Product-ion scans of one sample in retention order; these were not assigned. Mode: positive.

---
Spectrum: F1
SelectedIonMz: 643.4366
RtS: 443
x: [70.918, 166.033, 171.113, 177.108, 181.018, 183.037, 207.093, 213.038, 220.756, 226.953, 230.931, 245.085, 253.979, 293.096, 299.100, 319.184, 320.159, 326.202, 327.108, 341.178, 342.179, 359.187, 360.191, 364.194, 375.177, 461.502, 621.534, 641.369]
y: [59, 65, 63, 62, 66, 70, 72, 62, 72, 55, 53, 72, 53, 52, 72, 60, 72, 67, 52, 999, 153, 98, 107, 53, 56, 69, 60, 119]

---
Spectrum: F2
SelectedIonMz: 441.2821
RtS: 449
x: [199.116, 207.092, 247.125, 267.162, 273.180, 274.145, 287.158, 303.180, 304.687, 310.175, 311.192, 313.144, 314.187, 341.174, 341.235, 353.174, 355.219, 356.223, 357.236, 373.230, 375.246, 380.321, 395.219, 396.217, 399.213, 438.291, 439.282, 439.342]
y: [365, 387, 283, 261, 258, 276, 251, 276, 236, 429, 268, 441, 261, 286, 279, 419, 251, 247, 265, 551, 294, 272, 999, 920, 251, 376, 519, 301]

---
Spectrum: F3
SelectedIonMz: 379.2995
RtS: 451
x: [123.083, 134.946, 134.999, 149.124, 176.077, 181.123, 185.128, 196.015, 201.119, 216.140, 230.072, 257.115, 266.208, 267.169, 275.212, 275.717, 281.067, 284.212, 317.216, 318.213, 319.927, 321.117, 341.220, 348.984, 349.740, 358.213, 358.240, 371.297]
y: [651, 616, 511, 569, 523, 999, 511, 511, 558, 546, 616, 534, 662, 639, 604, 604, 628, 546, 523, 686, 569, 639, 511, 686, 709, 604, 523, 581]

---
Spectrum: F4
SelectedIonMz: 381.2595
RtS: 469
x: [119.090, 129.076, 133.022, 134.041, 180.106, 191.155, 209.048, 209.114, 228.060, 229.188, 230.112, 251.090, 256.853, 278.251, 285.136, 293.178, 300.201, 311.192, 329.101, 329.209, 339.203, 342.235, 343.735, 346.108, 364.247, 373.066, 378.274, 379.218]
y: [656, 909, 671, 671, 626, 656, 701, 656, 716, 626, 850, 626, 730, 730, 730, 984, 641, 999, 671, 761, 686, 626, 641, 656, 969, 746, 686, 775]

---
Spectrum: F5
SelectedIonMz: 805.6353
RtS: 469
x: [175.142, 247.151, 340.191, 380.314, 381.314, 382.320, 413.291, 439.387, 440.389, 441.388, 455.379, 456.376, 499.408, 511.417, 512.398, 527.425, 567.428, 568.437, 569.439, 607.464, 608.311, 608.470, 647.486, 661.513, 741.528, 759.550, 771.562, 771.603]
y: [112, 127, 104, 482, 111, 111, 92, 999, 268, 92, 318, 91, 104, 147, 96, 95, 745, 202, 117, 379, 91, 397, 143, 181, 94, 117, 154, 109]

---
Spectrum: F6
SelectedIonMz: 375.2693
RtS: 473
x: [121.060, 150.134, 158.964, 265.249, 289.169, 301.176, 314.249, 335.301]
y: [792, 810, 844, 827, 879, 792, 999, 827]

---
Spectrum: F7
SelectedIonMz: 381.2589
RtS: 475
x: [121.042, 125.838, 133.089, 147.080, 155.099, 159.138, 172.116, 187.090, 196.068, 207.109, 209.137, 224.023, 231.015, 237.169, 241.966, 257.192, 265.117, 271.149, 293.181, 300.201, 311.189, 311.264, 323.217, 329.199, 336.954, 341.209, 376.218, 379.297]
y: [326, 333, 333, 275, 355, 275, 311, 297, 326, 304, 311, 268, 384, 347, 261, 326, 333, 384, 304, 319, 999, 261, 319, 319, 319, 319, 391, 275]

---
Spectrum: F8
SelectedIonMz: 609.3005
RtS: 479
x: [133.064, 180.090, 224.134, 239.157, 263.199, 342.685, 351.245, 381.137, 381.246, 459.214, 464.182, 476.225, 490.228, 503.238, 515.240, 521.229, 524.427, 529.169, 531.226, 531.277, 533.205, 550.257, 551.261, 559.229, 562.800, 577.238, 581.287, 592.263]
y: [487, 365, 406, 374, 374, 374, 414, 374, 804, 422, 374, 495, 690, 552, 447, 625, 504, 382, 382, 374, 374, 999, 414, 479, 382, 398, 414, 487]

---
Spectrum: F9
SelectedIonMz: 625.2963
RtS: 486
x: [140.961, 235.084, 245.945, 331.210, 343.213, 345.191, 353.188, 378.225, 385.240, 387.199, 420.230, 434.244, 451.217, 451.267, 465.293, 466.250, 467.239, 493.258, 503.249, 504.241, 521.270, 522.267, 538.250, 539.248, 547.227, 559.135, 565.249, 606.321]
y: [246, 340, 288, 256, 256, 397, 298, 283, 251, 283, 392, 251, 455, 251, 261, 251, 345, 314, 528, 382, 298, 434, 999, 335, 314, 272, 345, 256]

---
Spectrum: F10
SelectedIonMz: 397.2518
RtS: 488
x: [119.085, 141.069, 160.113, 171.110, 193.083, 195.093, 221.152, 231.136, 232.148, 235.130, 267.212, 272.174, 273.147, 275.161, 287.194, 301.176, 303.191, 303.227, 304.153, 312.167, 313.176, 327.185, 330.174, 345.277, 346.287, 359.215, 383.256, 384.257]
y: [206, 145, 179, 215, 311, 147, 128, 667, 151, 162, 229, 837, 168, 126, 124, 244, 154, 137, 175, 137, 999, 179, 130, 273, 124, 233, 265, 145]

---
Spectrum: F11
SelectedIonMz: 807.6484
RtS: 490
x: [158.960, 218.130, 219.134, 258.154, 294.936, 380.314, 401.269, 402.272, 403.272, 407.255, 409.270, 415.343, 425.264, 426.267, 427.282, 429.266, 439.390, 455.382, 566.459, 567.439, 605.489, 607.467, 608.470, 645.506, 661.516, 662.494, 804.673, 805.592]
y: [147, 153, 151, 117, 133, 363, 588, 326, 121, 208, 149, 133, 856, 467, 403, 272, 153, 121, 125, 365, 135, 516, 123, 121, 216, 139, 165, 999]

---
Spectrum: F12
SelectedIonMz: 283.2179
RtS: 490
x: [97.102, 105.064, 113.097, 155.084, 156.144, 156.988, 157.103, 171.121, 177.156, 186.998, 189.053, 189.163, 190.160, 191.172, 207.028, 220.109, 228.109, 237.084, 243.233, 244.227, 244.260, 245.228, 246.227, 247.237, 249.133, 251.034, 265.187, 281.138]
y: [276, 258, 289, 289, 226, 245, 239, 308, 251, 283, 239, 270, 276, 276, 295, 264, 264, 327, 999, 346, 239, 490, 232, 264, 251, 276, 471, 283]

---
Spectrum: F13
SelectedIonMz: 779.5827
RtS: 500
x: [191.101, 192.108, 193.076, 195.096, 215.136, 232.142, 233.113, 234.117, 235.121, 261.143, 272.140, 272.176, 273.145, 274.146, 287.227, 313.173, 330.182, 359.221, 383.254, 384.255, 399.250, 400.249, 401.264, 402.269, 403.269, 484.279, 654.765, 660.870]
y: [22, 68, 21, 47, 25, 34, 395, 35, 20, 27, 22, 26, 93, 54, 21, 27, 30, 32, 50, 65, 25, 25, 999, 324, 79, 21, 21, 22]

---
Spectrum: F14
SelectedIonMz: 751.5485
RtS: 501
x: [137.061, 151.075, 154.970, 207.042, 229.075, 231.131, 233.114, 234.122, 247.131, 247.249, 272.167, 275.160, 293.137, 331.178, 334.027, 339.194, 343.821, 373.235, 374.235, 400.264, 401.265, 402.264, 403.256, 408.259, 421.270, 423.250, 529.229, 747.414]
y: [39, 37, 38, 40, 35, 33, 97, 43, 33, 34, 34, 34, 33, 48, 38, 35, 36, 999, 239, 34, 214, 56, 37, 35, 38, 35, 36, 37]

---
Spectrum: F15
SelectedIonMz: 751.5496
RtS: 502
x: [150.064, 210.049, 221.061, 226.947, 231.131, 232.128, 233.111, 247.131, 249.143, 273.143, 289.181, 331.187, 335.229, 348.064, 350.866, 373.233, 374.237, 375.216, 375.245, 377.034, 377.261, 396.268, 400.236, 401.265, 402.267, 417.264, 632.395, 684.336]
y: [93, 97, 102, 237, 99, 93, 121, 86, 230, 90, 115, 146, 86, 113, 97, 999, 705, 175, 121, 102, 115, 84, 99, 241, 153, 111, 97, 93]

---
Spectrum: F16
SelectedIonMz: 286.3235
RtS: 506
x: [123.116, 141.065, 179.002, 195.024, 195.072, 214.118, 217.060, 220.932, 228.789, 238.782, 241.202, 268.309, 269.301, 283.167, 284.247, 284.295]
y: [245, 216, 286, 234, 257, 286, 222, 158, 228, 310, 263, 204, 240, 280, 316, 999]

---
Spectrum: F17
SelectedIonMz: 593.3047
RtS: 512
x: [252.892, 320.871, 340.364, 360.882, 368.243, 387.293, 432.222, 433.241, 447.228, 456.848, 460.228, 461.245, 491.206, 491.254, 504.235, 506.235, 507.244, 508.511, 511.009, 518.224, 519.230, 533.249, 534.239, 536.253, 565.274, 590.435, 591.327, 591.368]
y: [271, 296, 309, 290, 432, 309, 309, 290, 438, 296, 496, 445, 303, 483, 290, 296, 380, 316, 296, 284, 393, 999, 541, 290, 380, 367, 386, 425]

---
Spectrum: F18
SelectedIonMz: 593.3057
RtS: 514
x: [145.098, 147.121, 207.082, 213.132, 233.063, 258.068, 267.086, 281.212, 306.857, 311.859, 327.192, 374.269, 444.676, 459.197, 460.222, 461.229, 463.296, 472.856, 478.203, 487.202, 491.230, 505.233, 519.222, 533.253, 534.262, 543.204, 565.116, 590.461]
y: [167, 226, 184, 213, 167, 209, 167, 184, 167, 184, 171, 180, 167, 176, 414, 384, 176, 176, 171, 171, 259, 201, 221, 999, 376, 205, 201, 188]

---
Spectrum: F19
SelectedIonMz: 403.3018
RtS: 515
x: [121.028, 135.078, 181.082, 191.145, 192.106, 193.079, 226.879, 233.112, 233.151, 237.141, 245.148, 263.166, 273.149, 273.182, 274.190, 275.194, 277.177, 285.189, 291.195, 303.193, 306.180, 315.190, 316.194, 341.205, 343.226, 351.183, 385.273, 401.266]
y: [130, 103, 144, 72, 114, 261, 72, 133, 130, 93, 97, 72, 179, 79, 877, 267, 85, 169, 238, 246, 88, 999, 122, 73, 102, 73, 283, 135]

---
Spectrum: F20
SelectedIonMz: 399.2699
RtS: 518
x: [119.010, 121.018, 140.067, 191.099, 192.110, 193.079, 194.126, 206.123, 220.107, 223.124, 231.134, 232.139, 233.115, 234.158, 247.132, 261.145, 273.142, 274.192, 275.155, 288.170, 303.229, 316.235, 322.198, 343.197, 357.204, 374.930, 385.267, 397.235]
y: [296, 257, 296, 335, 339, 354, 359, 349, 267, 495, 655, 776, 655, 567, 335, 786, 349, 262, 562, 262, 320, 344, 272, 272, 999, 291, 466, 364]

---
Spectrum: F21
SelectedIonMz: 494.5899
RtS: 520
x: [120.072, 177.024, 188.072, 193.939, 211.062, 220.927, 233.114, 242.288, 270.158, 272.111, 291.238, 291.925, 331.217, 360.920, 399.248, 409.208, 409.277, 413.260, 427.164, 427.284, 437.181, 441.813, 449.266, 451.299, 492.402]
y: [616, 739, 725, 794, 712, 493, 616, 479, 561, 602, 493, 630, 520, 561, 862, 493, 698, 534, 561, 493, 506, 561, 999, 575, 616]

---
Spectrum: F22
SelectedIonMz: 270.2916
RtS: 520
x: [56.985, 123.081, 157.096, 158.962, 160.083, 195.191, 208.095, 213.053, 228.142, 231.127, 231.842, 244.863, 252.202, 255.198]
y: [837, 676, 631, 734, 573, 602, 793, 690, 881, 558, 573, 631, 999, 720]

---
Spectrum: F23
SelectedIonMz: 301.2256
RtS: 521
x: [95.090, 97.104, 103.071, 112.090, 117.090, 130.089, 136.087, 137.143, 141.075, 146.123, 148.081, 148.130, 174.154, 209.086, 222.231, 229.238, 235.133, 240.235, 241.241, 243.141, 257.246, 258.248, 259.258, 275.117, 276.262, 277.263, 278.262, 299.186]
y: [67, 53, 59, 55, 53, 58, 56, 79, 63, 54, 73, 61, 60, 63, 63, 53, 54, 205, 55, 56, 507, 999, 65, 59, 125, 53, 56, 63]

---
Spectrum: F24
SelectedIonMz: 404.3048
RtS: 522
x: [97.102, 133.968, 165.093, 193.098, 221.040, 223.129, 234.153, 235.129, 236.132, 251.164, 273.145, 274.183, 275.157, 275.194, 276.158, 277.178, 277.227, 282.217, 285.177, 306.192, 315.189, 317.210, 361.238, 381.196, 385.272, 385.338, 389.231, 402.269]
y: [88, 85, 86, 81, 86, 81, 198, 999, 190, 86, 109, 97, 191, 129, 122, 91, 93, 88, 148, 83, 167, 83, 138, 83, 135, 102, 105, 122]

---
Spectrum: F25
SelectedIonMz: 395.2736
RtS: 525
x: [105.067, 128.898, 137.054, 142.010, 152.083, 152.183, 152.997, 153.025, 153.073, 154.990, 155.010, 157.011, 174.993, 188.999, 189.086, 191.100, 192.111, 195.103, 196.063, 232.142, 259.169, 315.167, 316.170, 331.181, 332.190, 349.185, 357.201, 372.206]
y: [291, 303, 279, 279, 533, 303, 291, 285, 369, 424, 315, 363, 381, 454, 575, 466, 303, 291, 291, 999, 339, 357, 315, 708, 297, 478, 406, 375]

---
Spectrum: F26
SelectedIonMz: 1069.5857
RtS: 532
x: [135.000, 328.197, 328.229, 369.210, 428.280, 477.823, 495.087, 506.236, 507.260, 533.174, 533.249, 534.256, 534.388, 534.770, 535.269, 535.461, 536.278, 537.283, 538.282, 567.208, 579.202, 609.211, 646.248, 709.109, 801.159, 817.409, 830.406, 1066.684]
y: [51, 44, 44, 37, 43, 42, 46, 39, 39, 40, 110, 72, 50, 45, 999, 42, 546, 105, 50, 41, 37, 42, 55, 43, 37, 38, 57, 46]

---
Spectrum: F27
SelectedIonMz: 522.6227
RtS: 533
x: [123.114, 163.127, 175.020, 227.142, 266.259, 270.320, 301.248, 305.912, 320.854, 337.858, 344.360, 364.738, 365.246, 393.199, 449.325, 502.207, 507.314, 520.429, 520.571]
y: [803, 940, 999, 705, 999, 881, 724, 900, 764, 900, 705, 724, 823, 724, 744, 705, 784, 803, 646]

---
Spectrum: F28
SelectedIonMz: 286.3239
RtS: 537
x: [97.078, 113.131, 118.074, 125.128, 136.121, 150.132, 164.148, 192.175, 196.196, 198.186, 201.865, 203.055, 220.931, 237.115, 240.918, 255.103, 268.301, 269.236, 284.292]
y: [75, 75, 88, 98, 125, 94, 83, 77, 92, 85, 83, 102, 71, 113, 106, 106, 83, 73, 999]

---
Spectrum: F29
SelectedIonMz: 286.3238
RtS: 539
x: [107.086, 111.112, 137.873, 139.016, 140.046, 146.076, 165.163, 175.961, 186.162, 189.092, 196.077, 211.057, 215.180, 220.930, 223.938, 234.079, 243.875, 248.086, 268.300, 271.200, 284.160, 284.257, 284.293, 284.337]
y: [275, 170, 183, 175, 201, 205, 227, 227, 157, 175, 161, 209, 161, 305, 175, 244, 188, 166, 109, 258, 166, 175, 999, 423]

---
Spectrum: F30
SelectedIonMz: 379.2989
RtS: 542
x: [109.097, 137.054, 163.110, 179.099, 196.102, 199.031, 200.001, 207.106, 212.082, 221.119, 227.893, 248.132, 249.147, 277.179, 293.107, 295.197, 303.724, 313.204, 315.176, 326.793, 331.214, 332.220, 349.198, 358.272, 362.284, 366.368, 366.432, 377.159]
y: [98, 87, 120, 110, 93, 104, 110, 104, 87, 87, 100, 108, 999, 201, 125, 104, 89, 168, 100, 89, 143, 91, 120, 133, 125, 93, 93, 110]

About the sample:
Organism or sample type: Cyanobacteria
Acquired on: maXis
Preparation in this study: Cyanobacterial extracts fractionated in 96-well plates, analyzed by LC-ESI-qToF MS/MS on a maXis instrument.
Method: LC-ESI-qToF MS/MS, maXis
Project: Cyanobacteria
Repository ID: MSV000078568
